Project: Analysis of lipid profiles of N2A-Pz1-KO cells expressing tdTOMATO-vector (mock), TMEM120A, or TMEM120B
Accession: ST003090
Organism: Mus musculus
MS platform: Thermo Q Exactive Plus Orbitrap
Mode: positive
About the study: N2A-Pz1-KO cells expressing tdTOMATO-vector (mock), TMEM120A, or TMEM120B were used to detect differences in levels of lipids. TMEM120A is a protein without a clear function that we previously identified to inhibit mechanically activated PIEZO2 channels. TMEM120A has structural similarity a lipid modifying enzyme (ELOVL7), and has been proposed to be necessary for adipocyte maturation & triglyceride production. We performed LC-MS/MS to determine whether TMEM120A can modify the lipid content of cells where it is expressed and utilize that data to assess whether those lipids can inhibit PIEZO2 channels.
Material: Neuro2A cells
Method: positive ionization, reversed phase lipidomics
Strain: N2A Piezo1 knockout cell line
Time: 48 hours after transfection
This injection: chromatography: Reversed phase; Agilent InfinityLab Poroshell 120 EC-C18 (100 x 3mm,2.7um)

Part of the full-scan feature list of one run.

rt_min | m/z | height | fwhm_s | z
11.51 | 367.2451 | 2.0e5 | 20 | -
11.53 | 362.2897 | 9.8e5 | 11 | 1
11.53 | 766.4858 | 1.9e5 | 12 | 1
11.53 | 704.5218 | 1.6e5 | 12 | -
11.54 | 401.3412 | 1.2e6 | 16 | 1
11.54 | 357.3472 | 1.2e6 | 11 | 1
11.54 | 678.3970 | 1.7e5 | 13 | -
11.55 | 562.3864 | 8.8e5 | 14 | 1
11.55 | 329.2447 | 4.2e5 | 19 | -
11.55 | 379.3292 | 4.0e5 | 10 | -
11.57 | 342.3363 | 2.8e5 | 15 | 1
11.57 | 415.3565 | 2.5e5 | 18 | 1
11.57 | 584.3684 | 1.7e5 | 13 | 1
11.57 | 512.4090 | 1.5e5 | 13 | -
11.58 | 684.5614 | 8.6e5 | 11 | 1
11.58 | 538.4228 | 4.7e5 | 12 | 1
11.58 | 348.3469 | 3.6e5 | 13 | 1
11.58 | 950.6344 | 2.4e5 | 10 | 1
11.58 | 492.4407 | 1.9e5 | 12 | 1
11.58 | 800.5406 | 1.6e5 | 11 | 1
11.60 | 353.3021 | 4.9e5 | 10 | 1
11.60 | 469.3649 | 2.9e5 | 9 | -
11.60 | 335.3028 | 2.8e5 | 11 | -
11.60 | 746.5321 | 2.7e5 | 19 | 1
11.60 | 778.5587 | 2.6e5 | 24 | 1
11.60 | 374.3051 | 2.6e5 | 12 | 1
11.60 | 677.8954 | 2.0e5 | 13 | -
11.60 | 381.3470 | 2.0e5 | 11 | -
11.61 | 311.2941 | 1.1e6 | 12 | 1
11.61 | 313.3209 | 8.4e5 | 11 | 1
11.61 | 351.2866 | 8.3e5 | 11 | 1
11.61 | 331.3203 | 4.2e5 | 12 | 1
11.61 | 334.2738 | 3.8e5 | 10 | 1
11.61 | 385.3308 | 3.7e5 | 15 | -
11.61 | 466.4251 | 2.0e5 | 11 | 1
11.61 | 458.4676 | 1.9e5 | 13 | -
11.62 | 371.3628 | 7.7e5 | 13 | 1
11.62 | 402.3574 | 7.1e5 | 22 | 1
11.62 | 407.3128 | 5.4e5 | 14 | 1
11.62 | 393.3447 | 2.2e5 | 10 | -
11.62 | 494.3601 | 1.8e5 | 11 | -
11.62 | 356.3025 | 1.6e5 | 13 | -
11.64 | 356.2791 | 3.7e5 | 12 | 1
11.64 | 464.4096 | 3.0e5 | 13 | 1
11.64 | 249.1847 | 2.3e5 | 12 | -
11.65 | 462.3954 | 7.0e5 | 8 | 1
11.65 | 310.2736 | 6.2e5 | 11 | 1
11.65 | 409.2298 | 2.4e5 | 15 | -
11.65 | 363.2865 | 2.3e5 | 13 | -
11.67 | 467.3510 | 1.3e6 | 10 | 1
11.67 | 776.2961 | 9.8e5 | 18 | 1
11.67 | 640.5352 | 8.8e5 | 11 | 1
11.67 | 506.4776 | 7.5e5 | 11 | 1
11.67 | 336.3256 | 6.6e5 | 14 | 1
11.67 | 798.2779 | 3.8e5 | 20 | -
11.67 | 466.3546 | 2.9e5 | 10 | -
11.67 | 490.4268 | 2.8e5 | 9 | 1
11.67 | 534.4878 | 2.2e5 | 13 | 1
11.67 | 492.4616 | 1.8e5 | 10 | -
11.67 | 358.3074 | 1.8e5 | 10 | -
11.67 | 476.3942 | 1.6e5 | 11 | -
11.68 | 300.2893 | 4.5e5 | 11 | -
11.68 | 520.4932 | 2.9e5 | 10 | 1
11.68 | 450.4148 | 2.8e5 | 12 | 1
11.68 | 457.3284 | 2.2e5 | 12 | 1
11.68 | 293.2471 | 1.7e5 | 13 | -
11.69 | 414.4301 | 6.1e5 | 14 | 1
11.69 | 485.3615 | 2.8e5 | 11 | -
11.69 | 821.3539 | 1.6e5 | 18 | 1
11.71 | 752.5429 | 8.9e5 | 15 | 1
11.72 | 350.3049 | 1.4e6 | 11 | 1
11.72 | 720.5166 | 6.4e5 | 13 | 1
11.72 | 355.2603 | 5.7e5 | 11 | 1
11.72 | 632.3891 | 3.2e5 | 14 | 1
11.74 | 610.4072 | 1.6e6 | 14 | 1
11.75 | 423.3246 | 3.3e5 | 12 | 1
11.75 | 327.3365 | 1.9e5 | 13 | -
11.75 | 803.5421 | 1.8e5 | 6 | 1
11.76 | 464.3731 | 1.3e6 | 12 | 1
11.76 | 596.5091 | 9.6e5 | 11 | 1
11.76 | 424.2546 | 1.5e5 | 9 | -
11.78 | 383.3151 | 3.5e5 | 12 | -
11.78 | 358.3311 | 3.1e5 | 12 | 1
11.78 | 422.3260 | 2.8e5 | 13 | -
11.78 | 407.2280 | 1.7e5 | 8 | -
11.79 | 758.4933 | 1.2e6 | 12 | 1
11.79 | 423.3076 | 3.6e5 | 13 | 1
11.79 | 450.3573 | 2.7e5 | 12 | 1
11.79 | 445.4077 | 2.1e5 | 14 | -
11.81 | 418.3522 | 4.4e5 | 12 | 1
11.81 | 548.4517 | 3.2e5 | 13 | 1
11.81 | 467.3705 | 1.7e5 | 12 | -
11.81 | 783.5735 | 1.7e5 | 8 | -
11.82 | 430.3523 | 7.7e5 | 12 | 1
11.82 | 259.1900 | 2.6e5 | 11 | -
11.82 | 463.3177 | 2.3e5 | 12 | 1
11.82 | 383.3628 | 2.2e5 | 10 | -
11.83 | 435.3077 | 5.4e5 | 11 | 1
11.83 | 430.3886 | 2.6e5 | 13 | -
11.85 | 444.4042 | 7.6e5 | 13 | -
